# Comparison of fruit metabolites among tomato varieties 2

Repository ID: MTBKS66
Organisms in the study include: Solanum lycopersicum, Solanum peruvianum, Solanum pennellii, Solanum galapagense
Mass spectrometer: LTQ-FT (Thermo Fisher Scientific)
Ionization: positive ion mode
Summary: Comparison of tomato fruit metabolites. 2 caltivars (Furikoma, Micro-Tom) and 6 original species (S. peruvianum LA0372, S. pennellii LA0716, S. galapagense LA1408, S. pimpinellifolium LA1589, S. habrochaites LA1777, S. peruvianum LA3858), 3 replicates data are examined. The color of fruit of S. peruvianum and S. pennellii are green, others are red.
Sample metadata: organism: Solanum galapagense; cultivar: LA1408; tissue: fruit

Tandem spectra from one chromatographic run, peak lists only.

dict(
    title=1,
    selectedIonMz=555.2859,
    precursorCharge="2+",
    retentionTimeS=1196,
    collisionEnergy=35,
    moz=[394.366,537.393,538.302,533.442,691.687,577.532,299.198,1063.625,521.180,548.750,240.192,356.601,391.575,462.975,382.184,489.079,623.842,378.835,546.142,527.153,692.941,677.754,455.663,540.371,407.364,531.240,429.388,355.274,634.428,282.065,670.700,450.311,473.874,343.317,423.087,229.080],
    relInt=[1000,983,639,349,334,326,324,260,250,245,236,236,236,210,210,210,203,187,187,182,182,161,155,143,135,127,125,115,108,102,99,94,80,79,74,73]
)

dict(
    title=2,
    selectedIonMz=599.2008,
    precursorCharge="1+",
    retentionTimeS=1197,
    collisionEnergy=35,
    moz=[580.988,563.176,461.110,545.097,527.098,478.932,485.178,514.991,431.169,419.044,443.147,509.092,437.099],
    relInt=[1000,982,153,103,101,58,41,28,20,19,11,11,10]
)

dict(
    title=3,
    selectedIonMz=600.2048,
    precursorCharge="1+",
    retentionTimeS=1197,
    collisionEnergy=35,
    moz=[582.027,564.065,461.911,528.131,546.168,480.117,486.169,516.125,432.192,437.942,579.309,485.406,414.171,498.288],
    relInt=[1000,952,201,113,107,79,54,34,21,18,16,15,12,11]
)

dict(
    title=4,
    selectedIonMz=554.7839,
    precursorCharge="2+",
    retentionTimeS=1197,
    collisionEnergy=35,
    moz=[545.374,691.617,538.244,543.072,536.251,537.162,458.121,509.833,527.064,692.235,690.583,747.538,575.805,1051.371,678.906,630.356,637.379,418.870,725.245,513.208,511.062,463.180,233.100,344.221,480.795,702.990,821.987,445.790,416.180,1049.353,692.856,392.192,533.696,694.042,733.080,466.813],
    relInt=[1000,554,317,212,212,177,176,157,141,140,120,111,111,107,105,102,98,97,94,94,92,90,87,85,84,83,77,77,76,76,75,75,72,71,70,66]
)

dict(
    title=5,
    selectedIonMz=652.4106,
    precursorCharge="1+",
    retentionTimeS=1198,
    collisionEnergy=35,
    moz=[592.359,634.241,574.381,412.400,605.292,430.329,472.271,490.423,557.301,383.150,532.103],
    relInt=[1000,284,162,62,59,54,48,24,14,13,13]
)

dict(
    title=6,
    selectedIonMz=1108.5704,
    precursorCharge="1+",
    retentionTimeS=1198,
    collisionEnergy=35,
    moz=[1048.397,1090.446,868.325,886.469,928.301,946.440,592.475,916.532,736.445,910.417,839.358,796.291],
    relInt=[1000,316,74,71,35,23,23,13,12,11,11,10]
)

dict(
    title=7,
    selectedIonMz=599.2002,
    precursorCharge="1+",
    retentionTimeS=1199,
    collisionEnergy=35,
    moz=[563.096,581.016,461.147,527.129,545.021,479.035,485.079,515.091,431.113,419.097],
    relInt=[1000,984,143,107,95,66,46,36,21,16]
)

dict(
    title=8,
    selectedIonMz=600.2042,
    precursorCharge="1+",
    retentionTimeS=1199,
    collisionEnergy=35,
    moz=[581.984,564.089,528.171,461.874,546.219,516.013,486.105,480.021,444.325,431.063,533.817,485.459,432.331],
    relInt=[1000,899,100,94,77,35,33,32,28,28,25,14,11]
)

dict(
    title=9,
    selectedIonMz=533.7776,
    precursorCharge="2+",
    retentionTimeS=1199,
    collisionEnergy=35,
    moz=[387.193,515.317,487.608,413.528,480.171,472.579,368.907,284.218,321.366,432.268,323.261,994.362,594.533,448.295,510.475,567.572,333.390,524.380,255.224,516.347,496.902,308.325,699.998,401.328,294.091,523.470,587.817,404.436,466.221,483.989,417.747,449.373,342.127,583.369,230.266,285.176],
    relInt=[1000,633,379,360,280,267,244,242,228,220,217,208,173,163,163,147,138,135,135,132,132,129,126,126,123,118,118,114,112,109,102,100,94,89,88,81]
)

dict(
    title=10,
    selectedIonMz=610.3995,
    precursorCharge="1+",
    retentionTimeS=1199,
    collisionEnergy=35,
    moz=[592.385,398.317,449.235,397.296,448.296,435.269,563.244,575.390,578.252],
    relInt=[1000,35,30,19,18,16,14,13,11]
)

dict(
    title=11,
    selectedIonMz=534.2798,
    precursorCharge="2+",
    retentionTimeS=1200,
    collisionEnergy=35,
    moz=[387.209,369.155,284.161,294.182,341.169,516.243,405.048,286.323,525.617,498.132,351.322,265.769,327.311,268.471,308.107,372.341,517.221,466.896,301.894,179.195,490.057,467.863,353.368,448.087],
    relInt=[1000,191,149,142,131,125,32,31,27,24,20,20,19,18,18,14,14,13,12,11,11,10,10,10]
)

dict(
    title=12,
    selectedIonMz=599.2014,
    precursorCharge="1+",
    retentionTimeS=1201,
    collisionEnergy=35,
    moz=[563.056,581.010,461.128,527.081,545.134,515.024,479.032,485.131,431.069,497.091],
    relInt=[1000,979,148,104,92,48,46,42,17,11]
)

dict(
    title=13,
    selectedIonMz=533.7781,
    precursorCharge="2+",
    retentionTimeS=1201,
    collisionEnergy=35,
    moz=[387.201,294.166,524.484,368.986,516.270,473.209,515.368,341.391,519.224,748.020,344.182,521.137,402.213,489.177,379.439,286.368,355.074,353.388,459.635,497.604,480.136,217.061,405.106,371.479,350.985,441.241,484.233,222.440,343.505,284.307,370.563,649.445,468.627,237.905,369.745,321.189],
    relInt=[1000,383,286,280,197,156,139,132,112,106,105,104,99,90,80,78,75,74,73,71,69,65,63,61,60,57,55,53,48,45,45,42,42,39,38,37]
)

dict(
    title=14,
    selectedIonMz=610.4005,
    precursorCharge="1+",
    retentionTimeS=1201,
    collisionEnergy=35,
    moz=[592.378,398.310,449.217,448.165,397.189,578.324,575.162,195.085,435.202],
    relInt=[1000,67,51,44,40,32,16,12,12]
)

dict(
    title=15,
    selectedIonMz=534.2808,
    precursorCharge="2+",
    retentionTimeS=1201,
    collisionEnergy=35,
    moz=[387.228,369.201,516.238,294.162,284.132,341.156,266.256,498.288,372.157,459.341,308.037,404.979,525.846,312.089,268.276,419.335,351.285,1030.642,402.368,475.906,441.294,423.594,179.029,480.140,434.328],
    relInt=[1000,237,196,146,94,93,26,25,25,24,24,19,18,18,14,14,14,13,13,13,12,12,11,10,10]
)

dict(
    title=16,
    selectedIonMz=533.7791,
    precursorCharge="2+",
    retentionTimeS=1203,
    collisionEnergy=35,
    moz=[387.245,515.162,369.189,294.077,516.210,284.223,341.270,480.129,266.163,312.044,308.374,423.467,440.920,836.552,405.085,242.352,285.197,371.167,498.188,524.462,299.086,302.994,480.907,809.471,459.211,468.169,483.819,286.446,487.127,329.227,227.075,511.136,352.477,403.407,179.146,915.380],
    relInt=[1000,214,142,141,121,104,79,65,56,55,50,35,30,27,26,26,24,23,22,21,19,19,17,17,16,16,16,16,15,14,14,14,13,13,13,12]
)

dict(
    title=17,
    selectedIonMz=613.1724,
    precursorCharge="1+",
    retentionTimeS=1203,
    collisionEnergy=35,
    moz=[305.168,303.084,304.104,467.041,594.362,466.185,465.066,595.474,451.039,448.119,448.986,450.086,432.351,398.356,400.454,581.252,347.117],
    relInt=[1000,767,628,322,187,153,92,73,62,54,44,14,14,12,11,11,10]
)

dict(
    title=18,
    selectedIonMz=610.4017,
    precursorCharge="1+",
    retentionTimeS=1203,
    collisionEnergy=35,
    moz=[592.438,449.340,398.258,448.186,397.175,578.282,195.152,366.289,437.358,450.313,236.124,593.309,436.709,435.413,365.393,369.166,368.306,399.295,577.333,349.381,579.257,225.148,192.246,574.346],
    relInt=[1000,500,474,313,227,156,66,59,55,52,52,48,48,41,40,38,36,35,21,17,17,15,14,13]
)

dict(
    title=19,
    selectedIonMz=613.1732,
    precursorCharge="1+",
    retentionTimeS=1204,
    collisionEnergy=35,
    moz=[303.154,305.181,304.114,467.057,465.990,594.337,464.949,449.161,451.179,448.108,432.395,450.375,595.412,345.145,347.223,577.262,559.320],
    relInt=[1000,920,767,333,115,61,57,55,47,36,31,19,12,11,11,11,11]
)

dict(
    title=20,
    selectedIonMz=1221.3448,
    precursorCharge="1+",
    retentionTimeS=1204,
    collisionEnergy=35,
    moz=[1089.933,990.124,877.699,766.028,878.517,408.185,778.092,978.007,1018.420,652.849,890.136,667.362,779.055,634.130,646.284,917.289,1007.779],
    relInt=[1000,727,226,172,150,141,139,130,106,96,80,54,51,42,42,32,23]
)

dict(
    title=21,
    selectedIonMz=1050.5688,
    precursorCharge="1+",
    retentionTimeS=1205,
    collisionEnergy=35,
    moz=[1032.449,414.322,576.410,432.371,594.384,900.380,888.403,396.418,918.541],
    relInt=[1000,95,58,39,21,19,13,13,11]
)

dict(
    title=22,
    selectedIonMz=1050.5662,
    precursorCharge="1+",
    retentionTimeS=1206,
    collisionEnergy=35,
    moz=[1032.465,414.291,576.411,432.430,594.401,900.407,870.577,888.302,558.470,415.338,918.584,1014.537],
    relInt=[1000,90,67,42,36,21,17,13,12,11,11,10]
)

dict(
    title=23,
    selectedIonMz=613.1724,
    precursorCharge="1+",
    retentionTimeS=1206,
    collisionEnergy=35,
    moz=[303.147,305.106,304.140,467.018,466.014,464.920,449.272,451.037,448.328,594.559,432.451,433.365,595.466,450.407,345.318],
    relInt=[1000,946,865,362,134,68,51,42,32,24,22,19,17,14,13]
)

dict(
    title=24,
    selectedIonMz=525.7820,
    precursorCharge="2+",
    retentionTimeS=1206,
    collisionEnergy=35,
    moz=[364.486,464.210,643.648,508.887,497.188,507.751,359.389,335.176,173.095],
    relInt=[1000,791,762,617,527,289,277,178,142]
)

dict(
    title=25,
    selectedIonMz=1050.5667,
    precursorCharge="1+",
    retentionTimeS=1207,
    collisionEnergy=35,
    moz=[1032.459,414.313,432.354,576.348,594.285,435.243,918.484,900.235,756.381],
    relInt=[1000,140,122,60,59,23,19,17,10]
)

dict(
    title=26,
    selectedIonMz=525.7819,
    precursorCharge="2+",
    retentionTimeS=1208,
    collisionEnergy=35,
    moz=[289.433,507.144,215.213,439.490,577.481,350.143,346.516,508.609,363.153,364.793],
    relInt=[1000,520,504,461,384,376,303,290,242,238]
)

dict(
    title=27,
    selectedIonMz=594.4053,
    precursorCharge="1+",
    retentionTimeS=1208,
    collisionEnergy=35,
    moz=[576.381,255.278,577.240,435.323,273.339,432.463],
    relInt=[1000,62,46,33,15,13]
)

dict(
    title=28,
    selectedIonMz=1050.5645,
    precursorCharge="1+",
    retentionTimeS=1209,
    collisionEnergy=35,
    moz=[1032.441,432.329,414.357,594.429,435.288,576.396,888.239,918.404,558.269,593.727,756.479,417.229,870.653],
    relInt=[1000,510,201,175,67,63,35,26,21,20,19,11,10]
)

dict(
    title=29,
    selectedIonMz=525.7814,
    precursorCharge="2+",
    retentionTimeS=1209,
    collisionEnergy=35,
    moz=[498.272,508.140,313.310,241.448,440.092,506.504,412.211,889.696,363.215,489.180,361.353,381.048],
    relInt=[1000,979,600,545,486,384,384,344,303,285,264,203]
)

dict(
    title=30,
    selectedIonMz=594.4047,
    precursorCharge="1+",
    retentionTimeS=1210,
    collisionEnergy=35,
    moz=[576.325,255.188,432.298,435.131,577.277,273.294,414.327],
    relInt=[1000,156,54,52,49,46,22]
)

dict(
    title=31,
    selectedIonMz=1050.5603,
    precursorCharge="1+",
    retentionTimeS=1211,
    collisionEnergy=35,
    moz=[432.358,1032.454,414.341,594.464,435.337,576.456,918.551,888.360,756.342,900.505,491.045,559.599,540.233,592.323,433.182,361.361,708.484,720.500,412.330,318.201,852.376],
    relInt=[1000,998,331,299,151,110,96,61,52,28,23,21,17,17,16,14,13,12,12,12,11]
)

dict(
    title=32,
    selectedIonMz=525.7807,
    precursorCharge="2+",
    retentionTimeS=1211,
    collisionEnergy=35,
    moz=[507.081,259.307,508.286,241.400,281.339,258.461,344.247,277.153,363.217,296.935,489.226,463.060,364.135,283.407,317.367,509.373,465.547,439.502,218.387,395.884,369.417,223.192,240.009,875.151,789.281,247.238,882.530,351.398,374.130,497.289,427.107,480.928,515.203,440.724,360.545,376.149],
    relInt=[1000,529,509,427,373,286,252,251,248,225,195,188,146,145,115,109,99,93,89,89,88,88,84,81,81,80,79,76,72,67,66,64,64,60,56,56]
)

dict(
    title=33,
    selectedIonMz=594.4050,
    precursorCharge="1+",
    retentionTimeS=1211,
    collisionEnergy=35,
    moz=[576.309,255.234,432.372,273.286,435.175,577.204,414.406,311.238,447.331,253.209,433.335],
    relInt=[1000,199,65,61,54,46,26,15,14,12,11]
)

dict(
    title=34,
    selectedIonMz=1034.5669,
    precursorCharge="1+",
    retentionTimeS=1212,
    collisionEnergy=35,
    moz=[1016.501,902.604,416.492,398.389,872.447,1017.567,578.439,380.394,884.499,901.963],
    relInt=[1000,114,38,30,30,27,23,23,12,11]
)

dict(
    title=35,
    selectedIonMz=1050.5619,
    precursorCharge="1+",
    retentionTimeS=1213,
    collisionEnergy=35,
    moz=[1032.442,432.307,414.347,594.438,576.402,918.358,1031.780,888.346,593.832,756.453,435.344,558.410,870.491,900.416,379.245,540.354,396.435,1014.489,726.555,311.067,417.146,702.151,492.165,869.803,575.565,1033.330,504.014,361.246,328.655,738.280],
    relInt=[1000,611,268,202,186,157,88,81,59,53,50,48,47,46,28,25,25,24,19,16,16,15,13,13,12,12,12,12,12,10]
)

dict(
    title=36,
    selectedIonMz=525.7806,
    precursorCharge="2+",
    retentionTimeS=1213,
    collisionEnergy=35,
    moz=[507.046,277.287,259.135,241.198,489.186,463.333,508.044,344.103,490.282,503.497,443.998,451.408,465.314,472.419,586.102,281.303,473.715,471.238,330.294,445.007,487.194,263.234,805.461,280.654,427.578,245.136,482.476,878.041,481.270,571.226,426.934,363.379,182.023,246.269,459.959,331.256],
    relInt=[1000,973,818,455,453,425,337,335,253,243,213,204,198,174,174,173,156,149,136,129,124,112,110,106,104,102,91,87,85,80,79,78,77,74,70,63]
)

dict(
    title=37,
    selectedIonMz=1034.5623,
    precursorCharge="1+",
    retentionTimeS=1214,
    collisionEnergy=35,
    moz=[1016.506,902.539,398.411,416.377,1017.448,578.510,872.482,854.410],
    relInt=[1000,108,42,27,27,22,21,11]
)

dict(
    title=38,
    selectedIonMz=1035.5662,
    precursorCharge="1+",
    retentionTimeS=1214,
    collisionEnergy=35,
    moz=[1017.478,903.605,1018.443,398.401,417.389,416.409,873.599,902.441,399.384,579.484,578.538],
    relInt=[1000,127,26,22,22,19,18,17,17,16,10]
)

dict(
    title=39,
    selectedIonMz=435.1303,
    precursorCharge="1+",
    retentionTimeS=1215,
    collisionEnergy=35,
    moz=[417.039,399.097,315.130,381.087,339.109,369.043,297.175,273.053],
    relInt=[1000,199,178,177,105,77,22,15]
)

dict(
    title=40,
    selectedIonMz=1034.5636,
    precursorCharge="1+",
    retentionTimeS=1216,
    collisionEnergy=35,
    moz=[1016.487,902.593,872.527,416.420,398.426,1017.467,578.525,380.275,560.476,884.473,740.565],
    relInt=[1000,142,34,32,30,26,23,19,18,12,11]
)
